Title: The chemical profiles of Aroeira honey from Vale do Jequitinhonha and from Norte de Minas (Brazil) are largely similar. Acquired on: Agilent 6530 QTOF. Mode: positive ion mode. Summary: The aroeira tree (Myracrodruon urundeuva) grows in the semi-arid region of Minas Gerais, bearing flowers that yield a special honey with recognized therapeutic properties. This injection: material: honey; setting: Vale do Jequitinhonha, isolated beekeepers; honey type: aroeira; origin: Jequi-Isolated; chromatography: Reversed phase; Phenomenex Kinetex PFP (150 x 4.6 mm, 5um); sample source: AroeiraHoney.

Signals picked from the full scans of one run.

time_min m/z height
10.17 309.159 4.9e3
10.17 109.063 2.4e3
10.17 331.134 2.1e3
10.17 180.100 1.9e3
10.17 167.062 1.5e3
10.17 478.272 1.3e3
10.17 249.042 1.2e3
10.17 111.086 1.1e3
10.18 147.079 4.8e3
10.18 211.027 3.7e3
10.18 134.058 3.4e3
10.18 129.067 3.3e3
10.18 212.106 3.1e3
10.18 137.057 2.5e3
10.18 295.047 2.1e3
10.18 158.094 2.1e3
10.18 229.129 1.8e3
10.18 517.224 1.7e3
10.18 131.084 1.6e3
10.18 285.122 1.6e3
10.18 195.053 1.4e3
10.18 170.994 1.3e3
10.18 441.295 1.2e3
10.18 235.048 1.2e3
10.18 193.016 1.1e3
10.18 265.106 1.1e3
10.19 381.143 2.9e3
10.19 255.059 2.6e3
10.19 205.016 2.4e3
10.19 348.104 2.2e3
10.19 317.116 1.6e3
10.19 211.084 1.4e3
10.19 110.066 1.4e3
10.19 119.047 1.3e3
10.20 209.151 2.3e3
10.20 249.144 2.0e3
10.20 213.068 2.0e3
10.20 409.182 2.0e3
10.20 367.126 1.8e3
10.20 353.148 1.5e3
10.20 289.085 1.2e3
10.21 274.106 1.6e3
10.21 495.239 1.6e3
10.22 313.153 3.1e3
10.22 113.961 2.0e3
10.22 447.162 1.1e3
10.22 181.084 1.9e3
10.22 373.145 1.7e3
10.22 112.954 1.6e3
10.22 151.109 1.5e3
10.22 198.088 1.4e3
10.22 259.148 1.4e3
10.22 308.114 1.2e3
10.23 241.096 2.8e3
10.23 153.088 1.1e3
10.24 420.154 5.2e3
10.24 153.127 2.0e3
10.25 273.097 2.2e3
10.25 125.094 1.2e3
10.26 251.118 3.3e3
10.26 323.138 2.1e3
10.26 375.117 1.5e3
10.26 179.067 1.4e3
10.26 167.030 1.2e3
10.27 297.095 2.5e3
10.27 341.144 2.0e3
10.27 141.125 1.2e3
10.27 159.065 4.8e3
10.27 351.138 3.7e3
10.27 119.083 3.4e3
10.27 439.185 3.3e3
10.27 107.082 2.7e3
10.27 309.099 2.4e3
10.27 160.072 1.5e3
10.28 189.125 4.7e3
10.28 351.141 3.5e3
10.28 135.114 2.4e3
10.28 161.130 2.0e3
10.28 306.112 1.8e3
10.28 225.107 1.8e3
10.28 369.147 1.4e3
10.28 124.080 1.4e3
10.28 239.116 1.2e3
10.29 356.175 3.1e3
10.29 165.125 2.8e3
10.29 147.115 2.1e3
10.29 133.100 1.3e3
10.29 475.207 1.3e3
10.29 369.141 1.2e3
10.29 179.142 1.1e3
10.29 151.074 1.1e3
10.30 185.106 4.5e3
10.30 245.076 1.7e3
10.30 111.042 1.5e3
10.30 416.244 1.5e3
10.30 261.040 1.4e3
10.30 273.178 1.3e3
10.31 121.099 2.3e3
10.31 149.058 2.2e3
10.31 303.143 1.3e3
10.31 357.110 1.3e3
10.31 165.053 1.2e3
10.32 123.096 3.0e3
10.32 356.109 2.9e3
10.32 288.120 1.7e3
10.32 186.147 1.5e3
10.32 270.109 1.1e3
10.32 308.108 1.1e3
10.33 152.014 1.3e3
10.33 367.127 4.1e3
10.33 416.158 2.3e3
10.33 359.224 1.4e3
10.33 343.131 1.3e3
10.34 141.956 1.5e3
10.34 359.163 1.2e3
10.35 304.188 1.2e3
10.36 214.102 3.1e3
10.36 361.136 2.1e3
10.36 285.119 1.6e3
10.36 199.063 1.4e3
10.36 287.106 1.3e3
10.36 109.074 1.3e3
10.37 241.102 3.2e3
10.37 137.058 1.4e3
10.37 317.119 1.3e3
10.37 239.081 1.3e3
10.37 343.169 1.1e3
10.38 137.095 2.3e3
10.38 339.136 1.4e3
10.38 257.069 1.3e3
10.38 533.217 1.2e3
10.38 144.080 1.9e3
10.39 163.109 1.6e3
10.40 149.094 5.5e3
10.40 207.097 2.8e3
10.40 161.130 2.0e3
10.40 170.994 1.2e3
10.41 189.125 3.4e3
10.41 305.098 1.6e3
10.41 166.084 1.4e3
10.41 179.065 1.3e3
10.41 313.175 1.2e3
10.42 121.098 3.9e3
10.42 257.130 1.7e3
10.42 214.046 1.2e3
10.42 144.099 1.1e3
10.43 284.220 4.9e3
10.43 347.121 2.7e3
10.43 248.132 2.0e3
10.43 389.172 1.1e3
10.43 394.299 1.1e3
10.44 287.110 2.0e3
10.44 261.125 1.9e3
10.44 244.939 1.8e3
10.44 321.092 1.6e3
10.44 503.304 1.5e3
10.44 407.221 1.4e3
10.44 111.078 1.3e3
10.44 185.070 1.2e3
10.44 195.031 3.8e3
10.44 356.175 3.7e3
10.44 227.116 2.6e3
10.44 520.330 1.7e3
10.44 235.025 1.2e3
10.45 123.114 4.8e3
10.45 121.062 3.0e3
10.45 371.152 2.6e3
10.45 139.004 1.9e3
10.45 293.096 1.8e3
10.45 219.058 1.7e3
10.45 211.004 1.6e3
10.45 225.145 1.5e3
10.45 201.122 1.4e3
10.45 139.073 1.4e3
10.45 235.021 1.3e3
10.45 253.099 1.3e3
10.46 335.104 3.3e3
10.46 343.171 3.1e3
10.46 273.101 2.9e3
10.46 263.122 2.8e3
10.46 373.147 2.7e3
10.46 229.014 2.6e3
10.46 291.111 2.4e3
10.46 197.067 2.3e3
10.46 312.163 2.0e3
10.46 365.095 1.7e3
10.46 124.989 1.6e3
10.46 225.108 1.6e3
10.46 194.114 1.1e3
10.47 285.160 1.6e3
10.47 328.140 1.2e3
10.48 315.154 3.3e3
10.48 121.027 2.8e3
10.48 297.238 2.7e3
10.48 393.107 2.4e3
10.48 213.062 2.3e3
10.48 279.158 1.8e3
10.48 245.073 1.6e3
10.48 388.131 1.5e3
10.48 363.110 1.2e3
10.49 167.059 2.8e3
10.49 108.078 2.3e3
10.49 138.089 1.7e3
10.49 362.147 1.7e3
10.49 261.043 1.6e3
10.49 305.128 1.2e3
10.49 285.122 3.5e3
10.49 353.301 1.9e3
10.50 167.032 2.0e3
10.50 409.181 1.8e3
10.50 112.953 1.5e3
10.50 459.188 1.4e3
10.50 147.081 1.2e3
10.51 200.058 2.3e3
10.51 374.193 2.3e3
10.51 109.073 1.2e3
10.52 249.146 2.4e3
10.52 209.151 2.3e3
10.52 125.094 1.7e3
10.52 383.132 1.6e3
10.52 377.210 1.4e3
10.52 219.100 1.1e3
10.53 197.047 3.6e3
10.53 355.127 3.2e3
10.53 131.083 1.7e3
10.53 135.078 1.5e3
10.53 593.339 1.3e3
10.54 386.149 1.5e3
10.54 186.147 1.4e3
10.54 254.081 1.3e3
10.54 251.055 1.3e3
10.54 487.214 1.2e3
10.54 212.141 1.9e3
10.54 323.139 1.6e3
10.54 427.151 1.4e3
10.54 249.104 1.2e3
10.55 199.062 2.1e3
10.55 217.104 1.8e3
10.55 261.121 1.6e3
10.55 369.141 1.6e3
10.55 326.172 1.3e3
10.56 241.139 4.1e3
10.56 311.103 2.6e3
10.56 449.175 1.5e3
10.56 133.063 1.3e3
10.57 152.983 1.2e3
10.58 173.080 2.4e3
10.58 531.200 1.7e3
10.58 249.143 1.3e3
10.59 165.051 2.8e3
10.59 371.163 2.4e3
10.59 381.140 2.1e3
10.59 150.124 1.3e3
10.59 136.111 1.3e3
10.60 123.078 1.2e3
10.60 407.129 2.6e3
10.60 263.122 2.4e3
10.60 303.173 1.8e3
10.60 104.104 1.1e3
10.61 339.132 5.0e3
10.61 414.267 3.1e3
10.61 281.091 2.5e3
10.61 367.064 1.6e3
10.61 245.077 1.3e3
10.62 235.041 4.8e3
10.62 167.066 4.7e3
10.62 189.048 3.1e3
10.62 177.019 2.8e3
10.62 133.097 1.8e3
10.62 265.022 1.6e3
10.62 302.990 1.5e3
10.62 266.992 1.3e3
10.62 325.152 1.2e3
10.62 289.126 1.2e3
10.63 407.054 5.1e3
10.63 371.077 4.2e3
10.63 417.082 4.1e3
10.63 363.122 2.9e3
10.63 240.990 2.6e3
10.63 356.099 2.4e3
10.63 379.104 2.1e3
10.63 460.273 2.1e3
10.63 391.075 1.8e3
10.63 225.013 1.1e3
10.63 124.035 1.1e3
10.64 189.045 3.2e3
10.64 280.095 2.1e3
10.64 357.097 2.1e3
10.64 409.178 1.2e3
10.64 362.144 1.1e3
10.64 106.038 1.1e3
10.65 181.073 1.3e3
10.65 247.127 1.3e3
10.65 401.106 3.3e3
10.65 391.283 2.5e3
10.65 517.223 2.3e3
10.65 118.913 1.9e3
10.65 151.110 1.5e3
10.65 211.026 1.2e3
10.66 240.940 2.8e3
10.66 327.140 2.7e3
10.66 372.167 1.4e3
10.66 170.993 1.2e3
10.67 130.155 4.1e3
10.67 292.140 1.4e3
10.67 213.064 1.4e3
10.67 365.102 1.3e3
10.68 210.123 2.9e3
10.68 263.084 2.8e3
10.68 416.128 2.8e3
10.68 268.110 1.8e3
10.69 455.179 5.5e3
10.69 135.040 3.9e3
10.69 379.096 3.5e3
10.69 123.077 2.8e3
10.69 383.122 2.0e3
10.69 103.051 1.4e3
10.69 223.087 1.2e3
10.69 384.188 1.1e3
10.70 179.140 2.9e3
10.70 333.151 2.3e3
10.70 110.005 2.1e3
10.70 533.215 1.5e3
10.70 120.052 1.4e3
10.70 145.067 1.1e3
10.71 219.058 4.6e3
10.71 179.067 3.2e3
10.71 453.080 2.0e3
10.71 119.046 1.9e3
10.71 107.046 1.8e3
10.71 564.357 1.6e3
10.71 287.143 1.4e3
10.71 370.143 1.2e3
10.71 279.117 1.2e3
10.71 351.132 1.2e3
10.71 109.008 1.2e3
10.71 515.209 1.2e3
10.71 369.146 5.4e3
10.71 281.030 5.1e3
10.71 151.071 5.0e3
10.71 219.056 4.6e3
10.71 265.052 4.0e3
10.71 135.076 2.8e3
10.71 547.197 2.7e3
10.71 250.996 1.5e3
10.71 627.171 1.5e3
10.71 515.149 1.5e3
10.71 221.007 1.4e3
10.71 281.090 1.3e3
10.71 108.053 1.3e3
10.71 221.089 1.2e3
10.71 190.045 1.2e3
10.71 286.970 1.1e3
10.72 161.056 3.9e3
10.72 105.067 3.0e3
10.72 401.173 2.6e3
10.72 189.062 2.0e3
10.72 321.090 1.5e3
10.72 201.121 1.4e3
10.72 247.127 1.4e3
10.72 251.149 1.3e3
10.72 346.123 1.3e3
10.73 285.121 4.7e3
10.73 134.066 2.4e3
10.73 211.022 1.5e3
10.73 218.076 1.4e3
10.73 118.037 1.4e3
10.73 353.152 1.3e3
10.73 257.016 1.1e3
10.74 373.181 2.1e3
10.75 176.066 3.3e3
10.75 289.120 1.4e3
10.75 153.132 1.2e3
10.75 159.078 1.1e3
10.76 159.082 1.4e3
10.76 531.198 1.4e3
10.76 372.167 1.2e3
10.76 118.061 5.5e3
10.76 118.083 3.3e3
10.76 373.177 2.8e3
10.76 280.093 2.0e3
10.76 148.072 1.6e3
10.76 260.020 1.4e3
10.76 167.058 1.4e3
10.76 449.173 1.3e3
10.76 392.283 1.2e3
10.77 158.056 4.3e3
10.77 475.156 1.3e3
10.77 198.049 1.2e3
10.77 431.284 1.1e3
10.78 371.126 2.1e3
10.79 347.080 3.8e3
10.79 121.026 2.2e3
10.79 265.100 1.8e3
10.80 391.281 2.7e3
10.80 333.153 2.4e3
10.80 223.090 2.0e3
10.81 317.109 1.3e3
10.81 313.170 1.2e3
10.81 150.087 4.7e3
